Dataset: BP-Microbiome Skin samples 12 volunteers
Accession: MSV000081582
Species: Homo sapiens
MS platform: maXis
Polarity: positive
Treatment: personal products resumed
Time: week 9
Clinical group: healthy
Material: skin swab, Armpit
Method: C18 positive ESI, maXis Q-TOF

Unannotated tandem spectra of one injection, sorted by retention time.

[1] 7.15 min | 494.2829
[96.080, 0.04] | [133.091, 0.05] | [153.099, 0.04] | [257.256, 0.04] | [284.143, 0.04] | [295.196, 0.04] | [330.234, 0.04] | [393.342, 0.04] | [413.324, 1.00] | [414.327, 0.27] | [414.370, 0.04] | [415.324, 0.13] | [417.328, 0.04] | [426.162, 0.04] | [435.342, 0.03] | [447.197, 0.03] | [474.172, 0.04] | [488.183, 0.03]

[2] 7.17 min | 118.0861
[91.052, 0.22] | [118.087, 1.00]

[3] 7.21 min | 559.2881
[85.101, 0.07] | [133.089, 0.06] | [200.955, 0.08] | [233.972, 0.06] | [252.183, 0.06] | [291.010, 0.06] | [396.327, 0.06] | [422.709, 0.05] | [436.321, 0.06] | [439.299, 0.07] | [439.335, 0.11] | [456.327, 0.05] | [479.327, 0.06] | [479.391, 0.08] | [480.387, 0.06] | [543.506, 0.05] | [557.259, 0.05] | [559.287, 1.00]

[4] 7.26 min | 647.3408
[151.033, 0.03] | [165.166, 0.03] | [175.096, 0.03] | [241.104, 0.02] | [258.009, 0.03] | [265.108, 0.03] | [283.189, 0.03] | [331.170, 0.04] | [395.309, 0.03] | [475.311, 0.03] | [509.255, 0.03] | [519.068, 0.03] | [527.391, 0.09] | [528.391, 0.10] | [567.442, 0.09] | [642.644, 0.02] | [644.258, 0.03] | [647.341, 1.00]

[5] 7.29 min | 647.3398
[184.887, 0.07] | [197.227, 0.06] | [198.230, 0.08] | [222.070, 0.08] | [239.083, 0.06] | [307.145, 0.08] | [329.244, 0.07] | [333.286, 0.06] | [434.127, 0.05] | [513.102, 0.06] | [527.392, 0.08] | [543.409, 0.06] | [567.449, 0.06] | [568.459, 0.06] | [570.414, 0.07] | [599.169, 0.05] | [630.391, 0.06] | [647.339, 1.00]

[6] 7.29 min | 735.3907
[133.084, 0.09] | [177.111, 0.09] | [218.174, 0.11] | [264.235, 0.09] | [330.927, 0.09] | [349.036, 0.09] | [459.308, 0.09] | [459.977, 0.08] | [471.293, 0.08] | [573.424, 0.08] | [615.442, 0.20] | [616.456, 0.15] | [616.528, 0.11] | [631.440, 0.08] | [634.470, 0.10] | [635.459, 0.12] | [655.508, 0.10] | [735.390, 1.00]

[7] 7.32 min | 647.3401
[89.062, 0.23] | [107.972, 0.27] | [163.081, 0.24] | [177.112, 0.26] | [221.138, 0.30] | [239.086, 0.23] | [241.212, 0.29] | [283.172, 0.26] | [365.117, 0.22] | [383.273, 0.22] | [431.059, 0.26] | [500.180, 0.29] | [508.277, 0.25] | [567.445, 0.33] | [629.464, 0.22] | [645.030, 0.25] | [645.489, 0.29] | [647.342, 1.00]

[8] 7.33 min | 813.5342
[89.056, 0.15] | [131.069, 0.18] | [133.086, 0.19] | [219.118, 0.17] | [330.320, 0.20] | [365.174, 0.15] | [411.827, 0.17] | [431.158, 0.16] | [455.287, 0.17] | [487.655, 0.16] | [558.945, 0.18] | [699.521, 0.27] | [716.419, 0.17] | [716.551, 0.83] | [717.551, 1.00] | [717.649, 0.21] | [719.570, 0.16] | [721.509, 0.39]

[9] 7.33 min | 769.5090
[177.114, 0.26] | [219.121, 0.16] | [221.138, 0.24] | [285.283, 0.14] | [286.281, 0.19] | [310.909, 0.17] | [329.315, 0.22] | [382.846, 0.14] | [459.282, 0.19] | [492.964, 0.15] | [540.938, 0.14] | [672.200, 0.17] | [672.527, 1.00] | [673.525, 0.34] | [674.528, 0.20] | [677.476, 0.24] | [721.627, 0.14] | [752.474, 0.15]

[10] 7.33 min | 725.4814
[89.058, 0.19] | [113.060, 0.23] | [133.085, 0.31] | [159.099, 0.21] | [177.114, 0.34] | [319.783, 0.19] | [365.181, 0.19] | [380.892, 0.23] | [425.034, 0.22] | [462.732, 0.19] | [603.957, 0.18] | [612.492, 0.18] | [628.437, 0.27] | [628.504, 1.00] | [629.502, 0.47] | [633.455, 0.27] | [641.984, 0.22] | [708.280, 0.19]

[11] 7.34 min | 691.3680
[95.087, 0.13] | [182.018, 0.12] | [217.107, 0.10] | [285.025, 0.10] | [353.261, 0.12] | [365.018, 0.13] | [378.324, 0.12] | [411.149, 0.11] | [428.199, 0.13] | [451.114, 0.10] | [479.746, 0.10] | [553.282, 0.12] | [571.437, 0.14] | [575.993, 0.10] | [590.425, 0.12] | [612.463, 0.11] | [641.073, 0.11] | [691.367, 1.00]

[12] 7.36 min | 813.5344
[125.096, 0.47] | [140.074, 0.54] | [223.156, 0.45] | [329.295, 0.37] | [330.313, 0.36] | [335.223, 0.40] | [366.269, 0.37] | [372.788, 0.42] | [481.141, 0.47] | [495.841, 0.43] | [639.458, 0.46] | [659.397, 0.54] | [699.532, 0.39] | [704.767, 0.42] | [716.551, 1.00] | [716.707, 0.48] | [717.558, 0.72] | [718.542, 0.54]

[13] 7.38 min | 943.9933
[133.084, 0.39] | [148.965, 0.32] | [223.094, 0.30] | [301.207, 0.28] | [399.178, 0.35] | [425.145, 0.30] | [471.052, 0.27] | [501.751, 0.27] | [560.169, 0.31] | [615.414, 0.35] | [711.862, 0.29] | [766.329, 0.41] | [809.938, 0.44] | [848.624, 0.37] | [850.610, 0.35] | [897.219, 0.38] | [899.907, 0.43] | [943.986, 1.00]

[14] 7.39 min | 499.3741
[115.073, 0.82] | [132.988, 0.70] | [154.082, 0.73] | [155.175, 0.76] | [221.142, 0.93] | [252.168, 0.70] | [265.176, 0.85] | [320.869, 0.79] | [324.003, 0.86] | [327.771, 0.85] | [353.276, 0.83] | [367.186, 0.82] | [384.228, 0.82] | [393.747, 0.72] | [451.346, 0.73] | [466.267, 0.68] | [491.355, 1.00] | [491.385, 0.94]

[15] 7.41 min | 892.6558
[89.058, 0.22] | [105.055, 0.27] | [176.087, 0.22] | [177.125, 0.22] | [182.131, 0.35] | [184.902, 0.23] | [240.302, 0.23] | [299.202, 0.20] | [367.190, 0.31] | [420.253, 0.23] | [447.823, 0.25] | [495.266, 0.20] | [508.305, 0.22] | [700.557, 0.22] | [703.380, 0.22] | [773.333, 0.25] | [779.409, 0.23] | [892.665, 1.00]

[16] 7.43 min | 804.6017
[97.098, 0.30] | [133.085, 0.59] | [140.069, 0.23] | [177.109, 0.23] | [178.113, 0.29] | [221.133, 0.23] | [226.956, 0.25] | [256.065, 0.28] | [267.977, 0.23] | [269.016, 0.43] | [285.283, 0.29] | [293.179, 0.24] | [311.188, 0.36] | [312.195, 0.37] | [331.977, 0.30] | [353.209, 0.27] | [692.880, 0.29] | [804.595, 1.00]

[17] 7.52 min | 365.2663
[89.060, 0.20] | [151.098, 0.16] | [158.968, 0.20] | [180.092, 0.15] | [205.070, 0.13] | [222.011, 0.16] | [226.949, 0.45] | [227.009, 0.18] | [228.921, 0.16] | [238.994, 0.15] | [258.853, 0.18] | [261.019, 0.12] | [299.191, 0.14] | [319.296, 0.12] | [344.930, 0.15] | [347.289, 0.21] | [347.315, 0.14] | [365.267, 1.00]

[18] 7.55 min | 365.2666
[80.946, 0.17] | [87.865, 0.04] | [89.060, 0.41] | [133.079, 0.23] | [151.115, 0.27] | [164.054, 0.30] | [179.096, 0.23] | [208.865, 0.29] | [258.923, 0.22] | [268.875, 0.19] | [306.129, 0.23] | [322.002, 0.28] | [329.193, 0.32] | [337.176, 0.31] | [349.181, 0.08] | [349.341, 0.12] | [363.098, 0.37] | [365.265, 1.00]

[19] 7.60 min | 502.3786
[204.985, 0.14] | [213.052, 0.15] | [232.069, 0.10] | [233.173, 0.10] | [235.943, 0.11] | [246.134, 0.15] | [287.190, 0.14] | [342.788, 0.20] | [359.227, 0.14] | [367.285, 0.13] | [405.137, 0.18] | [405.359, 0.22] | [422.321, 0.10] | [425.407, 0.12] | [441.226, 0.14] | [459.888, 0.22] | [483.122, 0.10] | [502.381, 1.00]

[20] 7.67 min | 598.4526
[127.074, 0.16] | [138.051, 0.21] | [205.110, 0.29] | [316.292, 0.19] | [338.273, 0.20] | [349.271, 0.26] | [357.992, 0.26] | [432.834, 0.21] | [440.058, 0.18] | [479.298, 0.16] | [515.408, 0.34] | [518.384, 0.23] | [526.358, 0.17] | [556.875, 0.21] | [565.384, 0.19] | [581.411, 0.23] | [581.448, 0.22] | [598.449, 1.00]

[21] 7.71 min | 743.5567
[98.906, 0.58] | [115.110, 0.48] | [117.091, 0.50] | [117.106, 0.54] | [173.154, 0.69] | [173.184, 0.70] | [174.156, 0.73] | [175.134, 0.48] | [175.162, 0.52] | [241.196, 1.00] | [269.738, 0.55] | [295.199, 0.63] | [301.222, 0.52] | [304.045, 0.48] | [463.370, 0.87] | [644.514, 0.65] | [647.487, 0.58] | [743.568, 0.47]

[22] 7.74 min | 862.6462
[89.056, 0.82] | [99.116, 0.98] | [131.076, 0.74] | [133.086, 0.90] | [139.153, 0.92] | [140.070, 0.82] | [141.165, 0.80] | [161.114, 0.74] | [181.121, 0.98] | [233.072, 0.77] | [306.905, 1.00] | [321.752, 0.75] | [386.397, 0.97] | [456.169, 0.82] | [494.721, 0.71] | [672.410, 0.85] | [775.395, 0.72] | [827.638, 0.79]

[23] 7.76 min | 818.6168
[89.058, 0.19] | [117.084, 0.18] | [135.103, 0.19] | [140.069, 0.18] | [175.094, 0.17] | [177.114, 0.17] | [255.274, 0.16] | [280.885, 0.17] | [299.295, 0.17] | [309.183, 0.18] | [347.208, 0.16] | [365.109, 0.16] | [399.181, 0.19] | [464.264, 0.19] | [663.897, 0.19] | [736.517, 0.17] | [801.584, 0.18] | [818.618, 1.00]

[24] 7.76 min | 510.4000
[107.966, 0.71] | [149.130, 0.63] | [157.087, 0.73] | [171.118, 0.60] | [173.147, 0.75] | [177.114, 0.80] | [184.883, 0.73] | [278.896, 0.90] | [306.863, 1.00] | [310.271, 0.68] | [314.125, 0.63] | [323.034, 0.58] | [381.328, 0.58] | [389.875, 0.72] | [453.838, 0.91] | [462.351, 0.62] | [494.408, 0.77] | [495.408, 0.67]

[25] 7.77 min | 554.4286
[89.065, 0.44] | [132.990, 0.56] | [135.024, 0.51] | [144.004, 0.43] | [173.131, 0.50] | [193.125, 0.46] | [216.925, 0.41] | [283.172, 0.42] | [305.118, 0.73] | [309.285, 0.63] | [315.274, 0.43] | [346.153, 0.48] | [352.910, 0.49] | [368.792, 0.44] | [533.368, 0.57] | [537.457, 0.61] | [538.448, 0.46] | [554.435, 1.00]

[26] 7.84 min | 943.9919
[117.091, 0.25] | [141.073, 0.26] | [270.937, 0.28] | [321.977, 0.20] | [401.744, 0.21] | [442.254, 0.20] | [447.293, 0.27] | [455.236, 0.43] | [491.099, 0.22] | [505.382, 0.20] | [603.201, 0.26] | [626.565, 0.26] | [753.031, 0.24] | [781.003, 0.21] | [808.852, 0.24] | [809.734, 0.27] | [941.067, 0.20] | [943.985, 1.00]

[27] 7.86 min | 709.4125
[228.924, 0.23] | [255.223, 0.20] | [292.164, 0.18] | [306.073, 0.18] | [367.281, 0.23] | [371.162, 0.26] | [409.213, 0.23] | [421.137, 0.21] | [427.135, 0.21] | [458.504, 0.21] | [475.992, 0.21] | [508.389, 0.21] | [606.285, 0.19] | [629.479, 0.18] | [637.393, 0.18] | [707.439, 0.21] | [707.484, 0.20] | [709.411, 1.00]

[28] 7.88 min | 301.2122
[113.062, 0.05] | [115.090, 0.03] | [116.987, 0.11] | [185.868, 0.04] | [186.891, 0.08] | [192.024, 0.01] | [216.919, 0.09] | [217.098, 0.02] | [240.240, 0.07] | [258.261, 0.08] | [259.256, 0.08] | [267.183, 0.02] | [268.713, 0.04] | [276.263, 0.06] | [279.900, 0.09] | [285.276, 0.07] | [301.213, 1.00]

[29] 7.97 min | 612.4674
[89.062, 0.43] | [97.025, 0.30] | [132.988, 0.35] | [205.113, 0.51] | [211.170, 0.44] | [271.041, 0.41] | [291.763, 0.33] | [318.320, 0.32] | [329.306, 0.31] | [341.196, 0.34] | [371.220, 0.38] | [375.872, 0.35] | [391.167, 0.32] | [470.271, 0.30] | [471.138, 0.34] | [492.867, 0.37] | [498.199, 0.33] | [612.461, 1.00]

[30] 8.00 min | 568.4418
[90.976, 0.27] | [142.164, 0.20] | [229.138, 0.26] | [283.272, 0.21] | [286.144, 0.34] | [301.276, 0.46] | [302.771, 0.24] | [331.155, 0.34] | [337.191, 0.20] | [355.199, 0.21] | [435.362, 0.19] | [499.269, 0.19] | [500.282, 0.24] | [523.434, 0.22] | [533.005, 0.20] | [539.505, 0.30] | [565.441, 0.24] | [568.446, 1.00]
